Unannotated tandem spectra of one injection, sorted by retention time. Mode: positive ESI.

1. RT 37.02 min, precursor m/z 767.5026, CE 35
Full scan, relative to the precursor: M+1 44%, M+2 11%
strong (>30%): 749.397
medium (5-30%): 654.290 731.447 739.280 750.391
weak (<5%): 579.244 609.266 636.322 637.387 655.250 704.299 721.308 722.267 723.263 732.489 740.380

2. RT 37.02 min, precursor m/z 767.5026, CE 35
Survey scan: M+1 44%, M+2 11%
strong (>30%): 749.361 750.372
medium (5-30%): 654.306 731.487 739.272 751.463
weak (<5%): 609.382 636.305 637.331 655.339 704.345 705.401 721.322 722.254 723.351 732.464 740.347

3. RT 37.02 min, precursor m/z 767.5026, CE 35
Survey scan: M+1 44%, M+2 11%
strong (>30%): 749.300 750.348
medium (5-30%): 654.289 739.319 751.398
weak (<5%): 609.258 636.365 655.312 721.193 722.229 723.276 724.327 731.391 732.413 740.325 752.410

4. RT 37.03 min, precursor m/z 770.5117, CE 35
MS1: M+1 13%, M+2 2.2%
strong (>30%): 752.418
medium (5-30%): 734.358 742.239 751.815
weak (<5%): 612.333 638.406 639.501 655.295 656.256 657.301 668.117 707.316 724.321 725.280 726.370 750.321

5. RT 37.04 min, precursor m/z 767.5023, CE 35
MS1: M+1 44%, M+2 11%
strong (>30%): 749.364 750.336
medium (5-30%): 654.226 739.280
weak (<5%): 609.362 636.253 637.310 655.282 704.229 705.332 721.352 722.210 723.279 731.400 732.364 740.412

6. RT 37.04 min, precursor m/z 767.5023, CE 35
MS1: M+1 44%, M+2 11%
strong (>30%): 749.348 750.398
medium (5-30%): 654.297 739.260 751.506
weak (<5%): 609.299 636.299 637.228 655.286 704.223 705.442 721.303 722.294 723.319 731.374 732.442 740.450

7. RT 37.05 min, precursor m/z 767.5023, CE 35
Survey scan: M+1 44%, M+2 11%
strong (>30%): 749.396 750.368
medium (5-30%): 654.279 739.351 751.316
weak (<5%): 609.326 636.312 637.317 655.284 721.348 722.278 723.312 724.334 731.455 732.467 740.340 741.420 752.456

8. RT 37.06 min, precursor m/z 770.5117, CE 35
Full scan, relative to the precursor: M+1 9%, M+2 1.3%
strong (>30%): 752.354
medium (5-30%): 742.267
weak (<5%): 612.367 639.310 656.595 657.413 668.295 724.337 725.286 734.386 750.355

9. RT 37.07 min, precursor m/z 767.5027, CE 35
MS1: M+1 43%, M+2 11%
strong (>30%): 749.351 750.455
medium (5-30%): 654.301 722.234 731.471 739.290
weak (<5%): 609.314 610.309 636.285 637.347 655.394 665.238 704.292 705.353 721.277 723.304 732.464 740.446

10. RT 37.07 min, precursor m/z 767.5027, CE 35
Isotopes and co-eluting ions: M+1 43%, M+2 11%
strong (>30%): 749.383 750.377
medium (5-30%): 654.277 739.255 751.402
weak (<5%): 609.318 636.268 637.303 655.349 705.428 721.359 722.263 723.343 724.290 731.435 732.391 740.311

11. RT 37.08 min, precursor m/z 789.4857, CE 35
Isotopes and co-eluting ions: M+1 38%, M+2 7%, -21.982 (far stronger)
strong (>30%): 745.493 761.501 771.496
medium (5-30%): 717.465 727.551 746.516 762.518 772.570
weak (<5%): 648.566 660.503 676.400 690.497 704.571 718.487 728.521 743.511

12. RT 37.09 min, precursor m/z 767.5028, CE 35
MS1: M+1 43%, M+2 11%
strong (>30%): 749.363 750.415
medium (5-30%): 654.319 731.414 739.267
weak (<5%): 609.191 636.283 637.295 655.291 665.121 704.022 705.329 721.366 722.314 723.357 732.355 740.354

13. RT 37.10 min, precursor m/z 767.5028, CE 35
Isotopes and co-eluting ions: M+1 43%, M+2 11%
strong (>30%): 749.311 750.355
medium (5-30%): 654.271 731.367 739.251 751.443
weak (<5%): 609.295 610.282 636.283 637.314 655.309 721.426 722.330 723.282 724.359 732.413 740.316

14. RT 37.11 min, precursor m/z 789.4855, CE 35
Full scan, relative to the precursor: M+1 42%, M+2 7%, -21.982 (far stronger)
strong (>30%): 745.512 761.505 771.508
medium (5-30%): 717.560 727.474 746.495 762.571 772.594
weak (<5%): 648.371 660.486 662.480 675.452 676.496 690.486 704.463 716.847 718.573 728.610 743.494

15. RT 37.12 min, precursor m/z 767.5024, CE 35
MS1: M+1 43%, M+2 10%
strong (>30%): 749.345 750.332
medium (5-30%): 654.299 731.454 739.345
weak (<5%): 609.226 636.273 637.381 655.404 666.371 704.109 705.363 721.413 722.327 723.325 732.489 738.701 740.247

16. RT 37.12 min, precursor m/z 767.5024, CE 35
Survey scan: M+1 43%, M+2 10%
strong (>30%): 749.381 750.357
medium (5-30%): 654.259 739.353 751.482
weak (<5%): 609.423 636.248 637.334 655.355 721.254 722.168 723.263 731.433 732.364 740.334

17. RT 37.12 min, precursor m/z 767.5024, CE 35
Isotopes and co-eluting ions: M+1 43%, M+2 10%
strong (>30%): 749.390 750.360
medium (5-30%): 739.335 751.338
weak (<5%): 609.262 636.277 654.326 655.287 721.228 722.318 723.324 724.432 731.474 732.462 740.311 752.445

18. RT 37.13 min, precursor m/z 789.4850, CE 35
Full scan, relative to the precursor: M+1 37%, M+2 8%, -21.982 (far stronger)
strong (>30%): 745.506 746.506 761.487 771.482
medium (5-30%): 403.672 717.541 718.539 727.433 747.486 762.501 772.493
weak (<5%): 404.497 604.548 648.478 649.584 660.475 662.482 676.485 704.399 716.755 719.617 728.468 743.460 763.439 773.445

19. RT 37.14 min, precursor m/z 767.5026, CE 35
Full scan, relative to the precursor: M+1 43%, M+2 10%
strong (>30%): 749.356 750.365
medium (5-30%): 654.286 722.234 731.435 739.331
weak (<5%): 609.230 636.304 637.236 655.266 668.273 704.309 705.344 721.336 723.297 732.486 740.316

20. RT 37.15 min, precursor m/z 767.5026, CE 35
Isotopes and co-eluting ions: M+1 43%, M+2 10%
strong (>30%): 749.357 750.388
medium (5-30%): 654.260 739.303 751.375
weak (<5%): 609.233 636.248 655.252 705.344 721.346 722.190 723.304 724.386 731.390 732.411 740.309

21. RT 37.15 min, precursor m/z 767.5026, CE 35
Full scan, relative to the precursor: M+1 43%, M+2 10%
strong (>30%): 749.386 750.360
medium (5-30%): 739.412 751.347
weak (<5%): 609.215 636.346 654.262 655.230 705.267 721.441 722.358 723.277 724.352 731.406 732.454 740.353 752.462

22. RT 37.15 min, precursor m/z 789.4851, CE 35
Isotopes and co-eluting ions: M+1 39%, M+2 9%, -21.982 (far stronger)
strong (>30%): 745.501 746.479 761.475 771.397
medium (5-30%): 717.514 718.522 727.438 747.559 762.539 772.496
weak (<5%): 403.716 404.366 604.457 648.067 648.670 660.467 662.537 675.607 676.464 704.419 716.805 719.577 728.435 743.540 763.572 773.629

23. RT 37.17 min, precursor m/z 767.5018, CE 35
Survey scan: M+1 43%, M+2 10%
strong (>30%): 749.330 750.363
medium (5-30%): 654.306 731.345 739.228
weak (<5%): 579.350 609.445 636.219 637.281 655.356 665.185 704.398 705.492 721.336 722.300 723.261 732.441 740.513

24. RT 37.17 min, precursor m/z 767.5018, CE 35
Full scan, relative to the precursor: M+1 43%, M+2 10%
strong (>30%): 749.406 750.359
medium (5-30%): 654.289 739.275 748.791 751.475
weak (<5%): 609.298 636.283 637.410 655.331 704.277 721.536 722.302 723.329 724.398 731.462 732.442 740.362

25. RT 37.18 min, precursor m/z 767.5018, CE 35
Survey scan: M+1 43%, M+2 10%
strong (>30%): 749.329 750.351
medium (5-30%): 739.311 751.339
weak (<5%): 609.277 636.414 654.319 655.317 721.533 722.384 723.366 724.303 731.400 732.457 740.362 752.485

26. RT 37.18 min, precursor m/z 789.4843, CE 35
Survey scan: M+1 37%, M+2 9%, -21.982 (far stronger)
strong (>30%): 745.466 761.464 771.477
medium (5-30%): 717.556 727.509 746.513 762.481 772.493
weak (<5%): 648.462 660.480 662.479 676.446 704.506 718.512 728.522 743.501

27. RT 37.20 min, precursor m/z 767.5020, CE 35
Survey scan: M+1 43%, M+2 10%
strong (>30%): 749.364 750.345
medium (5-30%): 654.266 731.453 739.283
weak (<5%): 609.351 636.288 637.373 655.336 704.134 705.368 721.573 722.338 723.341 732.428 740.253

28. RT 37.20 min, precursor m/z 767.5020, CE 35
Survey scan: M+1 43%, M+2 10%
strong (>30%): 749.388 750.381
medium (5-30%): 654.262 739.337 751.348
weak (<5%): 609.237 636.252 637.344 655.288 721.332 722.313 723.331 731.453 732.427 740.373

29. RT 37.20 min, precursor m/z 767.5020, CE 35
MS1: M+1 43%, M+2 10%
strong (>30%): 749.388 750.348
medium (5-30%): 654.278 739.391 751.335
weak (<5%): 609.255 636.322 655.331 721.289 722.280 723.365 724.404 731.474 732.441 740.338

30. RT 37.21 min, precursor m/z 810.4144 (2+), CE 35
strong (>30%): 680.024 736.386 737.005 802.215 1164.455
medium (5-30%): 308.171 456.224 666.132 680.973 722.612 727.612 787.912 788.534 793.227 801.563 994.462 1065.448 1066.426 1165.477 1166.431 1221.480 1222.536
weak (<5%): 407.197 421.281 439.212 538.299 555.301 609.333 626.280 682.033 723.418 793.917 995.356 1136.521 1223.531 1358.659

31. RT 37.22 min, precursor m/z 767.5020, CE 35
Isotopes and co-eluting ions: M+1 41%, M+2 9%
strong (>30%): 749.329 750.343
medium (5-30%): 654.233 731.458 739.275
weak (<5%): 609.261 636.243 637.201 655.396 704.165 705.389 721.163 722.216 723.292 732.421 740.362

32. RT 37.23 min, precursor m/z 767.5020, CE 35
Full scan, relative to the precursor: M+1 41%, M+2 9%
strong (>30%): 749.333 750.358
medium (5-30%): 654.273 739.265 751.420
weak (<5%): 609.147 636.287 637.368 655.337 705.328 721.488 722.348 723.372 731.402 732.479 740.363

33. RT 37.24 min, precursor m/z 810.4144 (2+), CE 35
strong (>30%): 736.749
medium (5-30%): 666.066 679.878 680.537 722.373 723.076 736.089 788.063 801.792 1065.375 1164.521 1165.514 1221.491 1222.539
weak (<5%): 308.235 439.193 456.206 538.316 555.208 609.226 667.033 671.979 681.481 727.318 728.013 738.068 780.384 789.061 792.735 793.416 794.033 802.540 994.333 995.448 1066.416 1166.520

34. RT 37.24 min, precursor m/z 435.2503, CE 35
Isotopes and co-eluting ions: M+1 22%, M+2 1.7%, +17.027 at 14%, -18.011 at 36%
strong (>30%): 337.283 417.002
medium (5-30%): 263.156
weak (<5%): 155.049 169.137 173.139 293.074 361.268 399.183

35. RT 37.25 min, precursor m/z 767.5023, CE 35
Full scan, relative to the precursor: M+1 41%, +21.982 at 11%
strong (>30%): 749.356 750.349
medium (5-30%): 654.327 739.305
weak (<5%): 609.285 636.321 637.308 655.274 704.261 705.421 721.249 722.288 723.364 731.430 732.473 740.470

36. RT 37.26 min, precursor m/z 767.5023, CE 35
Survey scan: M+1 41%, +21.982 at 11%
strong (>30%): 749.360 750.336
medium (5-30%): 654.313 739.235 751.435
weak (<5%): 609.293 636.325 655.351 668.218 705.342 721.449 722.350 723.392 731.433 732.324 740.350

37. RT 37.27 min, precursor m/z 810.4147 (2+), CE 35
strong (>30%): 680.081 736.278 736.919 737.544 1164.448
medium (5-30%): 308.262 456.177 666.122 667.004 681.055 722.554 723.657 728.496 787.986 788.862 793.343 794.117 801.835 994.383 1065.467 1066.498 1165.550 1166.480 1221.437 1222.564
weak (<5%): 421.234 439.201 538.281 555.323 727.513 780.602 801.233 802.561 995.460 1167.509 1223.561

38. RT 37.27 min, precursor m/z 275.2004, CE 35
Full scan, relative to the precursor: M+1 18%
strong (>30%): 147.089 159.094 239.210 257.205
medium (5-30%): 91.078 105.029 119.106 131.155 133.062 145.133 149.132 157.116 161.137 169.152 173.092 175.219 183.141 185.183 197.250 201.124 211.202 215.177 219.186 229.213
weak (<5%): 95.122 109.032 117.139 135.097 143.145 179.133 187.083 189.175 193.073 203.221 213.168 233.217

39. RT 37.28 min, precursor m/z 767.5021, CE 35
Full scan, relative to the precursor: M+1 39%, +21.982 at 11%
strong (>30%): 749.337 750.358
medium (5-30%): 654.267 731.395 739.391
weak (<5%): 579.223 609.242 636.280 637.337 655.312 704.258 705.398 721.390 722.270 723.334 732.344 740.487

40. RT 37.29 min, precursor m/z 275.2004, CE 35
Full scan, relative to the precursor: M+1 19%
strong (>30%): 147.164 159.049 173.066 219.246 239.203 257.205
medium (5-30%): 91.009 95.081 105.040 119.028 131.110 133.098 135.179 145.165 149.139 157.132 160.125 161.160 169.071 171.202 175.191 183.176 185.170 189.087 197.141 201.233 203.170 211.084 215.274 229.170 240.154 258.200
weak (<5%): 117.041 148.195 163.091 187.235

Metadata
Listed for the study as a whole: Jatropha curcas, blank sample
Mass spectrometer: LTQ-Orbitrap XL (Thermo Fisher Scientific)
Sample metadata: tissue: fruit; isolate: KDRI2022_SE15_JC0002; organism: Jatropha curcas
Dataset: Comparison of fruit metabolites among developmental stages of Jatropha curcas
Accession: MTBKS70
